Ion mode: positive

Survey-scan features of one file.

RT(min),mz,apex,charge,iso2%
17.77,511.399,9.3e1,-,-
17.77,667.568,8.0e1,-,-
17.77,402.308,5.7e1,-,-
17.77,711.622,1.2e2,-,-
17.77,403.304,7.0e1,-,-
17.78,499.407,1.8e2,-,-
17.78,443.344,1.8e2,-,-
17.78,446.365,1.5e2,-,-
17.79,484.833,2.0e2,-,-
17.79,645.611,1.9e2,-,-
17.79,512.417,1.8e2,-,-
17.80,525.853,1.8e2,-,-
17.80,504.840,1.7e2,-,-
17.80,753.621,1.1e2,-,-
17.81,463.822,1.7e2,-,-
17.81,683.627,1.5e2,-,-
17.81,671.625,1.2e2,-,-
17.82,109.967,1.8e2,-,-
17.82,462.829,1.2e2,-,-
17.83,416.788,9.1e1,-,-
17.83,398.763,9.0e1,-,-
17.83,137.972,6.3e1,-,-
17.84,169.985,1.3e2,-,-
17.84,199.990,1.1e2,-,-
17.84,170.973,9.2e1,-,-
17.84,409.796,4.9e1,-,-
17.84,248.860,4.6e1,-,-
17.85,253.848,8.2e1,-,-
17.85,126.970,5.1e1,-,-
17.85,392.774,3.6e1,-,-
17.86,110.524,9.1e1,-,-
17.86,326.887,8.0e1,-,-
17.87,277.870,1.6e2,-,-
17.87,138.999,8.7e1,-,-
17.87,109.025,4.4e1,-,-
17.88,241.894,8.1e1,-,-
17.88,112.965,6.3e1,-,-
17.88,521.722,3.7e1,-,-
17.88,172.000,1.1e2,-,-
17.88,130.014,8.2e1,-,-
